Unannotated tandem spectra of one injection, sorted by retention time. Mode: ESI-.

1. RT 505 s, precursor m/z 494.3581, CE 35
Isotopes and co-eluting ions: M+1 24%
**S [25-100%]** 101.9652; 225.9984; 231.7993; 316.0481; 358.0934; 378.1964; 382.3508; 382.4671; 405.1407; 448.1451

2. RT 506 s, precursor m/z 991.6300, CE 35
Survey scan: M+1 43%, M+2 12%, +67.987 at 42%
**S [25-100%]** 112.9848; 795.6358
**M [5-25%]** 104.9175; 120.9180; 123.8962; 168.0224; 189.9958; 205.7721; 244.2594; 295.8083; 406.0169; 526.7710; 632.1069

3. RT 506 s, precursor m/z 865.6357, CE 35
**S [25-100%]** 819.5807
**M [5-25%]** 126.1414; 139.0333; 156.8521; 292.7267; 307.2131; 328.9141; 443.8246; 454.1618; 512.2739; 587.6012; 618.3336

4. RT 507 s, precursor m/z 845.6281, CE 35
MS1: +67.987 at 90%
**S [25-100%]** 796.6395
**M [5-25%]** 100.0569; 104.8932; 118.9500; 126.9300; 127.8910; 199.0430; 226.9263; 444.3825

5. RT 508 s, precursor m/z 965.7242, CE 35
**S [25-100%]** 112.9849; 449.7973; 601.9293; 769.6207; 956.9511
**M [5-25%]** 96.9090; 112.0747; 115.9339; 120.0882; 131.1723; 268.0785; 306.3815; 421.8163

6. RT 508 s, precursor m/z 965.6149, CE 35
**S [25-100%]** 112.9849; 172.2238; 296.9807; 367.3546; 370.9002; 397.7002; 462.9232; 486.0279; 568.2517; 769.6213; 803.1800

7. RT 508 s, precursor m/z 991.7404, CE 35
**S [25-100%]** 112.9849; 269.0921; 351.3615; 353.2098; 430.1755; 518.2278; 795.6360
**M [5-25%]** 99.0157; 113.1539; 118.9582; 130.0593

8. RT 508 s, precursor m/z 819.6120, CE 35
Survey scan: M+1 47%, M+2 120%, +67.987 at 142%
**S [25-100%]** 769.6200
**M [5-25%]** 88.8727; 95.1320; 104.9700; 107.0013; 108.0383; 154.0874; 174.9837; 371.1908; 384.8905; 392.8185; 426.4767; 455.9663; 523.0226

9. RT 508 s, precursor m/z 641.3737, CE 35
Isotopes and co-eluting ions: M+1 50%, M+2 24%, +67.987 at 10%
**S [25-100%]** 463.2719; 464.2738; 506.3210; 596.3705
**M [5-25%]** 92.0077; 128.0978; 155.8122; 187.9446; 230.9450; 315.9518; 324.7697; 442.0974; 467.5047; 505.3185; 537.4002; 589.7708

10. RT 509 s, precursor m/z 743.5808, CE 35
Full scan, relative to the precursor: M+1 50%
**S [25-100%]** 192.9288; 342.6852; 369.3463; 619.9811; 697.3804
**M [5-25%]** 85.9652; 111.9583; 119.9012; 177.0817; 185.8181; 189.8861

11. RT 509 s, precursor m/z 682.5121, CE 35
**S [25-100%]** 101.9555; 104.9646; 143.1129; 241.3038; 342.0758

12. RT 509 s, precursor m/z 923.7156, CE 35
**S [25-100%]** 112.9849; 795.6356
**M [5-25%]** 110.9243; 120.9785; 131.9391; 237.8850; 264.8536; 309.0814; 374.7047; 494.1141; 745.3982

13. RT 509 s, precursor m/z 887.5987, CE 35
**S [25-100%]** 98.9997; 100.8956; 114.9235; 136.1062; 143.9716; 220.0271; 340.1320; 411.3180; 476.5529; 501.7165; 590.4548; 803.1583; 852.3586

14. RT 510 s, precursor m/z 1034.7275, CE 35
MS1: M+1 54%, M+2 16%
**S [25-100%]** 989.7322
**M [5-25%]** 257.7961; 311.2200; 406.2457; 483.8571; 563.5792; 601.1844; 703.0934; 944.9434

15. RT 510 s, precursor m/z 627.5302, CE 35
**S [25-100%]** 133.0465; 148.1781; 231.0193; 412.2333

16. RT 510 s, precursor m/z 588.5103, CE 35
**S [25-100%]** 112.9850; 133.1183; 157.0083; 163.2104; 248.8993; 257.9944; 316.9467; 407.3171; 560.7650

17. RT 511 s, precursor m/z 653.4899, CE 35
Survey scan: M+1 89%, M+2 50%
**S [25-100%]** 127.8790; 128.0930; 137.9693; 217.7458; 238.8063; 328.3907; 375.2448; 522.2902; 590.4727

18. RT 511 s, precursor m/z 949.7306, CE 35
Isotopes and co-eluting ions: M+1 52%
**S [25-100%]** 109.0729; 134.1091; 167.9910; 298.2756; 335.7481; 351.3409; 394.0385; 402.9518; 508.3533; 509.3874; 533.6983; 596.9166; 680.3340; 909.3279; 940.0833

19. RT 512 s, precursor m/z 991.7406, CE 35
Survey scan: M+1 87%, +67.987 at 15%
**S [25-100%]** 100.9921; 112.9850; 116.0566; 158.9169; 204.0048; 216.9626; 304.2043; 425.3073; 477.7298; 547.6316; 568.4280; 695.2483

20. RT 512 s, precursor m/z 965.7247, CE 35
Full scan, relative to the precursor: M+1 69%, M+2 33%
**S [25-100%]** 112.9850; 166.0130; 204.1281; 255.9874; 266.9837; 281.2469; 306.9787; 342.1611; 349.6709; 408.3289; 661.2983; 797.9272

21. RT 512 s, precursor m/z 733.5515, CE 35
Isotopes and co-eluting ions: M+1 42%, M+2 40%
**S [25-100%]** 463.2861; 555.3356; 597.3820; 627.5193; 687.4323; 687.5740
**M [5-25%]** 93.9040; 97.9310; 100.9000; 121.0688; 172.8755; 249.0366; 312.3368; 325.3226; 338.7512; 381.3835; 389.2538; 604.0828

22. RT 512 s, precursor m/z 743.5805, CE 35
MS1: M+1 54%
**S [25-100%]** 245.0552; 501.1675; 565.5171; 674.6545; 697.3807
**M [5-25%]** 111.9145; 113.1013; 140.9139; 173.7955; 184.0562; 201.0122; 314.2560

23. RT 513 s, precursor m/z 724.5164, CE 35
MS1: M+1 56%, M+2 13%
**S [25-100%]** 100.9337; 115.9208; 158.9758
**M [5-25%]** 88.0899; 112.8559; 116.8442; 215.2193; 294.8327; 405.8406; 502.6837

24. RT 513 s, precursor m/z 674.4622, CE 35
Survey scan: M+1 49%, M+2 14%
**S [25-100%]** 558.4087; 674.4615
**M [5-25%]** 257.1537; 261.1304; 543.3864
**W [0-5%]** 127.9553; 218.9678; 231.8905; 281.0183; 290.9355; 311.6721; 340.0050; 481.4362

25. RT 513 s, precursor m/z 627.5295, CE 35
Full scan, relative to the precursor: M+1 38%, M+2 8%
**S [25-100%]** 173.4063
**M [5-25%]** 78.7657; 82.4025; 84.4868; 122.4917; 131.2874; 189.6269; 265.5999; 364.4276; 369.6758

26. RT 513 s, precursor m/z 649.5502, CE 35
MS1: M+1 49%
**S [25-100%]** 84.0085; 173.4003; 173.4095
**M [5-25%]** 86.5943; 87.3415; 128.7738; 172.6996; 298.5961; 545.5510; 564.5361

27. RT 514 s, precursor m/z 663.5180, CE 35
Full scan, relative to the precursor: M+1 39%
**S [25-100%]** 96.9594; 105.0199; 142.0509; 261.9602; 266.9092; 421.0077

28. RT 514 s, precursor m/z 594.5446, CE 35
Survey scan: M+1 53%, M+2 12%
**S [25-100%]** 82.0191; 105.0019; 214.9658; 244.2027; 276.0875; 293.1062; 311.2840; 380.8975

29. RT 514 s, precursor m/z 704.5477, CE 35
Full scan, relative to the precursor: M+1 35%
**S [25-100%]** 139.0072
**M [5-25%]** 96.9599; 99.8816; 125.0106; 278.1675; 333.7820; 418.0414; 535.4263; 581.9326; 647.6443; 652.4886

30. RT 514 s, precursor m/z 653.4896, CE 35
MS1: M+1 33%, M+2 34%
**S [25-100%]** 97.0082; 105.0494; 156.8978; 177.9055; 235.0272; 289.2762; 561.5883; 615.9162

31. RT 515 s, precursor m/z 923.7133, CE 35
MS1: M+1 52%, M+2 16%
**S [25-100%]** 94.9708; 104.9294; 104.9329; 112.9848; 408.9724; 435.0298; 507.9406; 745.6097; 795.6363

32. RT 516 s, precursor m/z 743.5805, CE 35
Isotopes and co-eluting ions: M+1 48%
**S [25-100%]** 100.9189; 101.9748; 104.9241; 109.8528; 111.0968; 114.0555; 157.8768; 183.2182; 193.0067; 209.0011; 243.9375; 274.8651; 287.9877; 388.0070; 418.8875; 427.8442; 565.2839; 622.7846; 628.7488; 697.3839
**M [5-25%]** 89.0512; 93.9479

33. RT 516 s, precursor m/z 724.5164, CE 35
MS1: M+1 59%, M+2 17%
**S [25-100%]** 100.9337; 115.9208; 158.9757
**W [0-5%]** 147.8490; 221.8860; 230.9185; 242.0764; 265.9330; 314.8642; 393.2635; 558.4963

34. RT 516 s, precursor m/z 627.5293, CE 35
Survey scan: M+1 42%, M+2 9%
**S [25-100%]** 102.9984; 111.9303; 138.1453; 195.1591; 236.1320; 360.0460; 572.0922; 605.6309

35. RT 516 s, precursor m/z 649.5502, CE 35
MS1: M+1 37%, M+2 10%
**S [25-100%]** 84.0085; 233.0347; 369.0167; 401.0303; 454.1795; 564.5350; 572.0951
**M [5-25%]** 602.0635

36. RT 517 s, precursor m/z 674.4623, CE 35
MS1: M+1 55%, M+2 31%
**S [25-100%]** 558.4094; 674.4609
**M [5-25%]** 104.9110; 107.1216; 134.1565; 338.2931; 386.3112

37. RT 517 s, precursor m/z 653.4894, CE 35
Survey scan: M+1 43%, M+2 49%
**S [25-100%]** 83.0502; 110.8887; 112.8742; 275.7798; 348.3903; 389.4748; 553.2800

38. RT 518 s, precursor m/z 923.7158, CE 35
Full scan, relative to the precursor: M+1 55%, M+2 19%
**S [25-100%]** 124.0399; 150.9556; 152.9819; 173.1917; 354.2496; 409.4711; 552.9941; 576.9096; 599.8170; 667.4344; 745.6135; 836.9791; 919.9777

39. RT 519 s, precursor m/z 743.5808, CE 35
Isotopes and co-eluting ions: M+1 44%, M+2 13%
**S [25-100%]** 263.9573; 468.0515; 480.4664; 522.7323; 697.3823
**M [5-25%]** 104.8737; 132.9530; 162.9218; 218.1441; 227.9264; 360.3451; 506.4739

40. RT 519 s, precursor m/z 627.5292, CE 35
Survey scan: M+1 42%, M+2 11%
**S [25-100%]** 117.9062; 134.1116; 136.0647; 154.9106; 286.7458; 420.4420; 520.4589; 581.3118

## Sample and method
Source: Homo sapiens
MS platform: Obitrap ID-X Tribrid
Sample: clinical group: deceased body donor; material: tibial bone; time: 2-10 days (fresh, pre-placement); decomposition stage: Fresh; method: HILIC, negative ESI, metabolomics
Study: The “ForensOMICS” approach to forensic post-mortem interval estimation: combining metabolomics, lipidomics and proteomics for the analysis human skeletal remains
